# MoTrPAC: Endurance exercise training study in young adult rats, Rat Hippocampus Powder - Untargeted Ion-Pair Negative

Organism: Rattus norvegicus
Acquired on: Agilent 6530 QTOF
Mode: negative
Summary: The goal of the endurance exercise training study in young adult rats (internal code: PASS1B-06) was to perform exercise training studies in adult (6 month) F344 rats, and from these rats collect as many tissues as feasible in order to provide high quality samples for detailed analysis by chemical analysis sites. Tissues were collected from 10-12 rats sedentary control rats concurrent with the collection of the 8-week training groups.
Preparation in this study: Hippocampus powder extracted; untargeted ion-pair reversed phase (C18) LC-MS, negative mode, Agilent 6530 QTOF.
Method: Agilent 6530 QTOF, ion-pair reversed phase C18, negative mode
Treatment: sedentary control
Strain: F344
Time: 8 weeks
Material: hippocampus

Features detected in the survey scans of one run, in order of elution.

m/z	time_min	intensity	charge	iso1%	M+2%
469.282	13.99	1.2e3	-	-	-
754.039	13.99	1.2e3	-	-	-
1131.059	14.00	1.5e3	-	-	-
810.063	14.00	1.3e3	-	-	-
772.043	14.00	1.3e3	-	-	-
1038.023	14.02	2.5e3	-	-	-
1141.062	14.02	1.5e3	-	-	-
747.042	14.02	1.5e3	-	-	-
761.031	14.02	1.3e3	-	-	-
777.026	14.02	1.3e3	-	-	-
973.048	14.02	1.3e3	-	-	-
1081.718	14.04	5.8e3	-	-	-
911.763	14.04	5.1e3	-	-	-
1086.068	14.04	1.3e3	-	-	-
1042.051	14.04	1.2e3	-	-	-
874.060	14.04	1.2e3	-	-	-
472.260	14.05	1.9e3	-	-	-
1075.047	14.05	1.8e3	-	-	-
1134.064	14.05	1.6e3	-	-	-
1132.064	14.05	1.5e3	-	-	-
991.037	14.05	1.4e3	-	-	-
997.030	14.05	1.3e3	-	-	-
959.045	14.05	1.3e3	-	-	-
996.741	14.07	5.4e3	-	-	-
1113.051	14.07	2.1e3	-	-	-
1035.040	14.07	1.8e3	-	-	-
1049.042	14.07	1.6e3	-	-	-
1037.045	14.07	1.6e3	-	-	-
1025.042	14.07	1.5e3	-	-	-
1013.050	14.07	1.5e3	-	-	-
995.040	14.07	1.2e3	-	-	-
826.786	14.09	5.2e3	-	-	-
1166.696	14.09	4.9e3	-	-	-
1195.062	14.09	2.2e3	-	-	-
1151.057	14.09	2.1e3	1	65	-
1129.045	14.09	2.0e3	-	-	-
1147.049	14.09	1.8e3	-	-	-
1091.047	14.09	1.8e3	-	-	-
1083.050	14.09	1.8e3	-	-	-
1041.046	14.09	1.7e3	-	-	-
1079.053	14.09	1.7e3	-	-	-
1061.045	14.09	1.6e3	1	67	88
1184.068	14.09	1.5e3	-	-	-
1051.047	14.09	1.5e3	-	-	-
1057.046	14.09	1.4e3	1	81	108
1140.061	14.09	1.4e3	-	-	-
494.331	14.09	1.4e3	-	-	-
969.034	14.09	1.4e3	-	-	-
1118.071	14.09	1.3e3	-	-	-
1015.034	14.09	1.3e3	-	-	-
971.042	14.09	1.2e3	-	-	-
987.040	14.09	1.2e3	-	-	-
1137.051	14.10	2.4e3	-	-	-
1157.053	14.10	2.2e3	-	-	-
1171.064	14.10	2.2e3	-	-	-
1125.050	14.10	2.2e3	-	-	-
1197.056	14.10	1.8e3	-	-	-
1065.041	14.10	1.8e3	-	-	-
1141.050	14.10	1.7e3	-	-	-
1170.073	14.10	1.6e3	-	-	-
945.042	14.10	1.3e3	-	-	-
784.049	14.10	1.3e3	-	-	-
449.334	14.10	1.3e3	-	-	-
1108.075	14.10	1.3e3	-	-	-
1104.065	14.10	1.3e3	-	-	-
467.286	14.12	3.6e3	-	-	-
1131.053	14.12	2.2e3	-	-	-
1097.046	14.12	2.1e3	-	-	-
1191.055	14.12	2.1e3	-	-	-
1187.063	14.12	2.1e3	-	-	-
1119.055	14.12	2.1e3	-	-	-
1101.052	14.12	2.0e3	1	78	-
1179.053	14.12	1.9e3	-	-	-
1071.054	14.12	1.9e3	1	72	-
1105.048	14.12	1.9e3	-	-	-
1095.047	14.12	1.9e3	-	-	-
1069.044	14.12	1.8e3	-	-	-
1055.047	14.12	1.8e3	-	-	-
1127.056	14.12	1.8e3	-	-	-
1099.047	14.12	1.7e3	-	-	-
1116.056	14.12	1.6e3	-	-	-
1162.072	14.12	1.5e3	-	-	-
1043.043	14.12	1.5e3	-	-	-
474.979	14.12	1.5e3	-	-	-
974.053	14.12	1.4e3	-	-	-
1124.061	14.12	1.4e3	-	-	-
1082.061	14.12	1.3e3	-	-	-
1026.058	14.12	1.3e3	-	-	-
1064.045	14.12	1.3e3	-	-	-
1010.047	14.12	1.2e3	-	-	-
993.041	14.12	1.2e3	-	-	-
484.277	14.15	2.7e3	-	-	-
1149.054	14.15	2.3e3	-	-	-
1067.039	14.15	2.2e3	-	-	-
468.285	14.15	2.2e3	-	-	-
1155.060	14.15	2.1e3	1	68	-
1133.057	14.15	2.0e3	-	-	-
1185.057	14.15	2.0e3	-	-	-
1165.054	14.15	2.0e3	-	-	-
1163.056	14.15	1.8e3	-	-	-
1181.048	14.15	1.8e3	-	-	-
1190.073	14.15	1.8e3	-	-	-
1080.058	14.15	1.8e3	-	-	-
1005.039	14.15	1.6e3	-	-	-
1013.034	14.15	1.6e3	-	-	-
544.280	14.15	1.6e3	-	-	-
1027.041	14.15	1.6e3	-	-	-
1023.042	14.15	1.5e3	-	-	-
1148.069	14.15	1.5e3	-	-	-
1053.038	14.15	1.4e3	-	-	-
1121.048	14.17	1.8e3	1	73	-
1001.034	14.17	1.5e3	-	-	-
1068.063	14.17	1.4e3	-	-	-
1090.072	14.17	1.3e3	-	-	-
943.031	14.17	1.3e3	-	-	-
1181.013	14.19	2.2e3	-	-	-
1076.995	14.19	2.1e3	-	-	-
1137.011	14.19	2.1e3	-	-	-
485.259	14.19	1.5e3	-	-	-
940.006	14.19	1.4e3	-	-	-
911.735	14.20	5.1e3	-	-	-
571.834	14.20	4.3e3	-	-	-
467.271	14.20	3.7e3	-	-	-
1163.016	14.20	2.5e3	-	-	-
1125.012	14.20	2.3e3	-	-	-
1106.015	14.20	2.0e3	1	92	-
868.036	14.20	2.0e3	-	-	-
1045.008	14.20	1.9e3	-	-	-
1147.023	14.20	1.9e3	-	-	-
1095.012	14.20	1.9e3	-	-	-
1099.016	14.20	1.8e3	-	-	-
686.184	14.20	1.7e3	-	-	-
1014.993	14.20	1.7e3	-	-	-
143.987	14.20	1.5e3	-	-	-
940.994	14.20	1.4e3	-	-	-
1173.015	14.22	2.5e3	-	-	-
1131.021	14.22	2.2e3	-	-	-
1117.016	14.22	2.1e3	-	-	-
1158.030	14.22	2.1e3	-	-	-
1113.014	14.22	1.8e3	1	100	-
990.006	14.22	1.7e3	-	-	-
392.279	14.22	1.5e3	-	-	-
910.991	14.22	1.4e3	-	-	-
921.002	14.22	1.4e3	-	-	-
936.980	14.22	1.2e3	-	-	-
1081.685	14.24	5.1e3	-	-	-
826.760	14.24	5.0e3	-	-	-
1166.654	14.24	4.7e3	-	-	-
391.276	14.24	2.6e3	-	-	-
1184.010	14.24	2.3e3	1	105	-
1100.998	14.24	2.3e3	-	-	-
1141.011	14.24	2.3e3	-	-	-
1167.013	14.24	2.3e3	-	-	-
1081.009	14.24	2.2e3	-	-	-
1155.007	14.24	2.2e3	-	-	-
1082.997	14.24	2.1e3	-	-	-
1060.003	14.24	2.1e3	-	-	-
1103.006	14.24	2.1e3	-	-	-
1012.014	14.24	1.9e3	-	-	-
1030.011	14.24	1.9e3	-	-	-
1025.004	14.24	1.8e3	-	-	-
1037.001	14.24	1.7e3	-	-	-
1007.003	14.24	1.6e3	-	-	-
415.339	14.24	1.6e3	-	-	-
1023.005	14.24	1.5e3	-	-	-
586.301	14.24	1.4e3	-	-	-
932.992	14.24	1.3e3	-	-	-
717.390	14.25	3.4e3	1	36	-
1191.013	14.25	2.4e3	1	96	96
1187.022	14.25	2.3e3	-	-	-
1179.024	14.25	2.1e3	-	-	-
1145.015	14.25	2.1e3	1	100	105
518.255	14.25	2.0e3	-	-	-
1072.014	14.25	2.0e3	-	-	-
1070.019	14.25	2.0e3	-	-	-
1040.996	14.25	1.9e3	-	-	-
1104.025	14.25	1.9e3	-	-	-
1043.006	14.25	1.9e3	-	-	-
1105.013	14.25	1.9e3	-	-	-
1151.016	14.25	1.9e3	-	-	-
1197.019	14.25	1.9e3	1	106	-
516.234	14.25	1.8e3	-	-	-
1059.009	14.25	1.8e3	-	-	-
960.016	14.25	1.6e3	-	-	-
948.998	14.25	1.4e3	-	-	-
969.007	14.25	1.3e3	-	-	-
967.010	14.25	1.3e3	-	-	-
1037.998	14.27	3.2e3	-	-	-
1122.984	14.27	2.9e3	-	-	-
1115.004	14.27	2.4e3	1	85	97
1189.014	14.27	2.4e3	-	-	-
1151.000	14.27	2.3e3	-	-	-
1133.008	14.27	2.1e3	-	-	-
1116.008	14.27	1.9e3	-	-	-
603.346	14.27	1.9e3	-	-	-
1135.009	14.27	1.9e3	-	-	-
1096.998	14.27	1.8e3	-	-	-
984.994	14.27	1.8e3	-	-	-
972.009	14.27	1.5e3	1	94	-
856.134	14.27	1.4e3	-	-	-
